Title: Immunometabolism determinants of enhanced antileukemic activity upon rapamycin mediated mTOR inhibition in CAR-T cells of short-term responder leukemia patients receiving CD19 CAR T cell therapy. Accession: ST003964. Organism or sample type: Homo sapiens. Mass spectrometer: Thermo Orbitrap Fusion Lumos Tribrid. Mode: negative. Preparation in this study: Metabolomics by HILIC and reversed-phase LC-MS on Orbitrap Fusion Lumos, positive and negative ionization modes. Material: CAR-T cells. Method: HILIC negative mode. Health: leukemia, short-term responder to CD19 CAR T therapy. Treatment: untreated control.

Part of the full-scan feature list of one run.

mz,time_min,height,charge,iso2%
120.0166,1.38,9.1e4,-,-
84.9513,1.39,1.9e5,-,-
491.3591,1.39,1.5e5,1,-
116.9336,1.39,1.0e5,-,-
128.0354,1.39,6.8e4,-,-
323.1689,1.39,6.6e4,-,-
653.3017,1.39,6.3e4,-,-
235.0645,1.39,4.5e4,-,-
512.2446,1.39,4.4e4,-,-
236.0962,1.40,1.7e5,-,-
237.0803,1.40,1.5e5,-,-
405.2680,1.40,1.1e5,-,-
239.0233,1.40,1.0e5,-,-
207.0696,1.40,9.4e4,-,-
88.0151,1.40,6.5e4,-,-
171.1391,1.40,5.9e4,-,-
269.1217,1.40,5.3e4,-,-
168.0303,1.40,4.9e4,-,-
365.2463,1.40,4.7e4,-,-
241.1446,1.41,1.4e5,-,-
166.0146,1.41,5.6e4,-,-
172.1060,1.41,4.7e4,-,-
116.9231,1.42,5.9e4,-,-
160.0615,1.42,4.1e4,-,-
157.1235,1.43,1.2e5,-,-
255.0876,1.43,9.4e4,-,-
411.2389,1.43,9.1e4,-,-
197.1547,1.43,5.8e4,-,-
139.0071,1.43,5.8e4,-,-
489.2130,1.43,4.4e4,-,-
242.0071,1.43,4.2e4,-,-
180.0336,1.44,8.5e4,-,-
164.9863,1.44,5.1e4,-,-
208.9843,1.44,4.8e4,-,-
290.9686,1.45,4.7e5,1,-
146.9660,1.45,2.6e5,-,-
143.9915,1.45,1.1e5,-,-
452.4111,1.45,8.9e4,-,-
193.0540,1.45,7.8e4,-,-
244.9760,1.45,6.2e4,-,-
204.9731,1.45,5.5e4,-,-
207.0121,1.45,4.4e4,-,-
123.0564,1.45,4.4e4,-,-
161.9137,1.46,1.4e5,-,-
226.1449,1.46,1.2e5,-,-
257.1758,1.46,8.1e4,-,-
119.9470,1.46,5.1e4,-,-
158.9331,1.46,4.8e4,-,-
158.9470,1.46,4.3e4,-,-
372.9720,1.46,4.3e4,-,-
160.9372,1.48,1.7e5,-,-
99.0201,1.48,1.1e5,-,-
121.0295,1.49,4.9e5,-,-
299.2591,1.49,2.0e5,-,-
112.9887,1.49,1.6e5,-,-
249.1497,1.49,1.5e5,-,-
116.9328,1.49,1.4e5,-,-
171.0122,1.49,1.4e5,-,-
340.2033,1.49,1.3e5,-,-
249.1166,1.49,1.1e5,-,-
256.9611,1.49,1.0e5,-,-
122.9758,1.49,1.0e5,-,-
239.0670,1.49,6.0e4,-,-
116.9725,1.49,5.0e4,-,-
124.9914,1.49,4.8e4,-,-
237.1497,1.49,4.5e4,-,-
215.0513,1.49,4.4e4,-,-
365.2673,1.50,2.2e5,1,-
253.0388,1.50,1.4e5,-,-
291.1998,1.50,1.3e5,-,-
288.0239,1.50,6.9e4,-,-
283.2287,1.50,6.3e4,-,-
98.9491,1.50,6.1e4,-,-
112.0405,1.50,5.0e4,-,-
150.0019,1.50,4.9e4,-,-
255.2479,1.50,4.7e4,-,-
221.0817,1.50,4.3e4,-,-
232.9248,1.51,1.6e5,-,-
116.9239,1.51,9.0e4,-,-
221.0308,1.51,7.6e4,-,-
206.9969,1.51,6.8e4,-,-
337.3113,1.51,6.3e4,-,-
241.0389,1.51,6.1e4,-,-
100.0041,1.51,5.7e4,-,-
120.0203,1.51,5.4e4,-,-
96.0091,1.51,5.0e4,-,-
96.9601,1.51,4.9e4,-,-
133.0506,1.51,4.6e4,-,-
225.7960,1.51,4.4e4,-,-
114.9207,1.51,4.4e4,-,-
353.3426,1.51,4.2e4,-,-
297.2434,1.52,4.1e5,1,-
183.9920,1.52,2.2e5,1,-
136.9912,1.52,1.2e5,-,-
143.0350,1.52,1.1e5,-,-
328.1684,1.52,9.6e4,-,-
297.2798,1.52,8.7e4,-,-
287.9696,1.52,8.5e4,-,-
182.9550,1.52,8.3e4,-,-
173.0042,1.52,7.3e4,-,-
88.0041,1.52,6.6e4,-,-
146.0248,1.52,6.5e4,-,-
112.0041,1.52,5.8e4,-,-
279.2329,1.52,5.1e4,-,-
232.9791,1.52,4.7e4,-,-
265.1116,1.52,4.4e4,-,-
325.3113,1.52,4.3e4,-,-
265.1478,1.53,2.7e5,-,-
271.2279,1.53,2.5e5,1,-
235.1009,1.53,2.1e5,-,-
196.9944,1.53,1.9e5,-,-
112.0154,1.53,1.7e5,-,-
180.9568,1.53,1.7e5,-,-
156.0014,1.53,1.1e5,-,-
203.9731,1.53,9.8e4,-,-
193.0176,1.53,9.8e4,-,-
367.3582,1.53,8.1e4,-,-
333.1112,1.53,8.1e4,-,-
80.9652,1.53,7.4e4,-,-
88.9881,1.53,6.3e4,-,-
237.0915,1.53,5.8e4,-,-
403.2887,1.53,5.0e4,-,-
137.0276,1.53,4.8e4,-,-
130.9313,1.53,4.6e4,-,-
180.0378,1.53,4.3e4,-,-
194.9059,1.53,4.2e4,-,-
140.9863,1.53,4.1e4,-,-
235.1214,1.53,2.3e5,-,-
114.9363,1.53,1.7e5,-,-
166.9937,1.53,1.2e5,-,-
305.2156,1.53,9.0e4,-,-
353.2161,1.53,6.9e4,-,-
248.5817,1.53,5.6e4,-,-
239.0925,1.53,4.6e4,-,-
227.2017,1.54,4.2e5,1,-
118.9269,1.54,3.9e5,-,-
379.2521,1.54,3.1e5,1,-
281.2487,1.54,3.0e5,1,32
248.9733,1.54,2.4e5,-,-
351.2208,1.54,1.8e5,-,-
241.2173,1.54,1.5e5,-,-
242.9947,1.54,1.2e5,-,-
213.1860,1.54,7.5e4,-,-
341.2697,1.54,7.0e4,-,-
257.2122,1.54,6.0e4,-,-
130.9573,1.54,5.8e4,-,-
185.1547,1.54,5.1e4,-,-
381.3739,1.54,5.1e4,-,-
295.2277,1.54,4.6e4,-,-
166.0146,1.54,4.1e4,-,-
269.2486,1.55,3.6e5,1,-
241.9963,1.55,3.6e5,2,-
311.2956,1.55,2.7e5,1,-
227.9732,1.55,2.5e5,-,-
213.1496,1.55,2.2e5,-,-
288.9884,1.55,2.0e5,-,-
310.2024,1.55,1.8e5,-,-
337.2362,1.55,1.5e5,1,-
132.9918,1.55,1.5e5,-,-
290.1760,1.55,1.5e5,-,-
127.0401,1.55,1.3e5,-,-
191.1078,1.55,1.3e5,-,-
227.1653,1.55,1.1e5,-,-
115.0765,1.55,1.0e5,-,-
179.0714,1.55,8.6e4,-,-
296.9814,1.55,8.6e4,-,-
241.1810,1.55,8.2e4,-,-
339.3268,1.55,7.4e4,-,-
253.2174,1.55,6.5e4,-,-
247.1703,1.55,5.8e4,-,-
83.0503,1.55,5.4e4,-,-
278.9873,1.55,4.8e4,-,-
369.3012,1.55,4.6e4,-,-
238.1450,1.55,4.3e4,-,-
193.1598,1.56,1.7e5,-,-
249.1860,1.56,1.5e5,-,-
346.2600,1.56,7.3e4,-,-
311.2230,1.56,5.5e4,-,-
327.1634,1.56,5.4e4,-,-
129.0922,1.56,5.1e4,-,-
234.1500,1.56,5.0e4,-,-
317.1607,1.56,5.0e4,-,-
790.5393,1.56,4.6e4,-,-
222.0772,1.56,4.6e4,-,-
333.1556,1.56,4.6e4,-,-
149.0244,1.56,4.2e4,-,-
110.9759,1.57,4.2e5,-,-
199.1340,1.57,1.7e5,-,-
341.1793,1.57,5.7e4,-,-
762.5089,1.57,4.4e4,-,-
712.4934,1.57,4.2e4,-,-
291.1600,1.57,4.2e4,-,-
281.0597,1.58,5.9e4,-,-
352.2130,1.59,1.9e5,-,-
180.0337,1.59,1.3e5,-,-
197.1183,1.59,4.7e4,-,-
213.0556,1.59,4.3e4,-,-
185.1183,1.60,2.6e5,-,-
112.9899,1.60,1.9e5,-,-
207.0121,1.60,1.7e5,-,-
